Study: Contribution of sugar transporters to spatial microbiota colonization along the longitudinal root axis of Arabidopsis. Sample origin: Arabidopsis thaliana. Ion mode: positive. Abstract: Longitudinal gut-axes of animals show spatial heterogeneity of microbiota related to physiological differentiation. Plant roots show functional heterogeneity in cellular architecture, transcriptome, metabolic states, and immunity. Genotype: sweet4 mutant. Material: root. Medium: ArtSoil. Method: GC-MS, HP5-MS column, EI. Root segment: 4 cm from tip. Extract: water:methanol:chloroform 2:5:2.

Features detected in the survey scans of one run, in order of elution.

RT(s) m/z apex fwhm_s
735 116.0 2.4e3 2
735 217.1 4.0e3 2
735 204.0 1.4e3 2
735 129.0 3.1e3 2
735 191.0 1.7e3 4
736 192.1 4.5e3 2
736 81.0 1.5e3 3
737 218.1 8.0e3 2
737 61.0 5.1e3 2
737 138.1 3.0e3 2
737 110.0 2.8e3 2
737 185.1 2.8e3 2
737 97.0 2.1e3 3
737 82.0 1.8e3 2
737 93.0 1.5e3 6
737 95.0 1.3e3 3
737 94.0 1.3e3 2
737 96.0 6.9e3 2
737 80.0 2.3e3 78
737 108.0 2.3e3 2
737 83.0 2.1e3 3
738 231.0 2.2e3 2
740 188.1 3.3e3 2
740 216.0 1.7e3 2
740 189.1 1.7e3 2
740 218.0 1.4e3 2
740 217.1 2.9e3 3
741 175.1 3.1e3 3
741 204.0 2.9e3 2
741 197.0 2.0e3 2
741 286.0 1.4e3 2
741 176.0 1.3e3 3
741 86.0 2.2e3 2
742 89.0 1.6e3 4
742 84.0 1.8e3 3
742 397.2 6.2e3 2
742 377.2 5.6e3 2
743 129.0 4.1e3 3
743 117.0 1.0e4 2
743 257.2 9.7e3 2
743 132.0 4.0e3 2
743 145.0 2.0e3 2
744 211.0 2.9e3 2
744 283.0 1.5e3 3
746 214.2 6.4e3 2
746 116.0 1.9e3 2
747 252.9 1.3e3 2
748 189.0 2.5e3 2
748 592.2 1.3e3 2
748 326.1 4.8e3 1
748 341.0 2.8e3 4
748 591.2 1.7e3 2
748 295.0 1.3e3 4
749 169.0 1.4e3 2
749 271.1 5.7e3 1
749 145.0 1.3e3 3
750 267.0 6.5e3 2
750 416.0 3.5e3 2
750 417.0 2.1e3 2
750 325.0 2.0e3 2
750 489.1 1.9e3 2
750 399.0 1.7e3 2
750 415.1 7.5e3 2
750 384.9 3.3e3 2
750 191.0 2.5e3 3
750 231.1 2.3e3 2
750 359.0 2.2e3 2
750 339.0 2.0e3 2
750 192.9 1.8e3 2
750 264.9 1.4e3 3
750 207.0 6.0e3 4
750 327.0 5.7e3 3
750 205.0 2.6e3 2
750 245.1 6.1e3 2
750 257.1 1.3e3 2
753 243.1 1.7e3 3
753 179.0 1.5e3 1
753 185.0 1.3e3 2
756 229.0 1.7e3 1
757 188.0 1.7e3 2
758 307.1 3.6e3 2
758 217.1 9.0e3 5
758 275.1 1.4e3 2
759 245.0 3.1e3 4
759 416.1 1.8e3 2
760 144.0 1.6e3 2
760 215.1 2.9e3 2
760 118.0 2.4e3 2
760 191.0 1.9e3 6
760 172.0 1.6e3 2
760 102.0 1.4e3 3
760 117.0 1.1e4 2
760 74.1 7.2e3 2
760 218.1 6.8e3 2
760 133.0 6.1e3 3
760 100.0 6.1e3 2
760 202.0 5.5e3 2
760 189.1 4.3e3 2
760 258.1 4.2e3 2
760 115.0 3.5e3 2
760 142.0 3.2e3 2
760 190.0 2.8e3 2
760 243.1 2.6e3 2
760 219.0 2.6e3 2
760 305.1 2.4e3 2
760 114.0 2.2e3 1
760 143.0 2.2e3 2
760 333.1 2.1e3 2
760 203.0 2.0e3 2
760 216.0 2.0e3 2
760 214.1 1.5e3 1
760 259.0 1.5e3 2
760 244.0 1.3e3 2
760 159.0 4.0e3 2
760 213.1 3.1e3 2
760 128.0 2.7e3 2
760 348.1 2.5e3 1
760 129.0 2.5e3 5
760 204.1 2.4e3 2
760 408.2 1.9e3 2
760 169.0 1.5e3 1
761 246.0 2.1e3 3
761 335.1 1.4e3 2
761 271.1 7.7e3 2
761 103.0 6.7e3 6
761 307.1 3.2e3 2
761 451.0 1.3e3 1
762 221.0 2.0e3 6
764 212.1 1.7e3 2
764 197.1 3.0e3 2
765 174.1 3.1e3 2
767 155.0 2.2e3 2
768 197.1 3.8e3 2
768 212.1 2.4e3 2
769 262.0 1.3e3 2
769 103.0 1.1e4 3
769 307.1 7.7e3 2
769 189.0 3.4e3 2
769 217.1 1.2e4 2
769 277.1 2.2e3 2
769 205.0 2.0e3 3
770 303.1 1.9e3 2
770 160.0 1.4e3 2
770 233.0 1.4e3 2
770 169.0 2.3e3 2
770 187.0 2.3e3 2
770 416.1 2.6e3 2
770 313.0 2.1e3 1
770 239.0 2.0e3 1
770 417.1 1.6e3 1
770 204.0 3.7e3 2
771 83.1 6.1e3 2
771 116.0 4.1e3 2
772 157.0 6.0e3 2
772 84.0 5.5e3 2
772 90.1 4.4e3 2
772 275.1 2.7e3 2
772 230.0 1.6e3 2
772 257.0 1.6e3 2
772 172.0 1.5e3 2
772 142.0 1.4e3 2
772 144.0 1.3e3 2
772 158.0 4.0e3 2
772 229.1 3.5e3 2
772 128.0 2.5e3 2
772 139.0 1.9e3 3
772 243.1 4.0e3 2
772 139.9 1.6e3 2
774 166.0 2.6e3 2
774 181.0 1.4e3 2
774 224.0 1.5e3 2
774 199.1 3.2e3 2
774 279.1 3.2e3 2
775 221.1 7.8e3 2
775 165.0 3.1e3 2
775 205.0 2.3e3 2
775 129.0 8.4e3 2
775 145.0 3.8e3 2
775 306.1 3.3e3 2
775 288.1 3.1e3 1
775 203.1 1.8e3 2
775 219.0 1.6e3 2
775 261.1 3.0e3 2
775 171.0 1.5e3 2
775 275.1 4.6e3 2
777 348.1 2.1e3 2
777 89.0 1.6e3 5
778 82.1 2.8e3 2
778 231.1 2.7e3 2
778 95.0 2.2e3 3
778 109.1 2.1e3 3
778 143.0 1.4e3 3
778 83.1 4.1e3 3
778 321.1 4.0e3 2
778 179.1 3.4e3 2
778 111.1 2.7e3 2
778 96.1 2.7e3 3
778 161.0 2.2e3 2
778 151.0 2.1e3 2
778 322.0 1.5e3 2
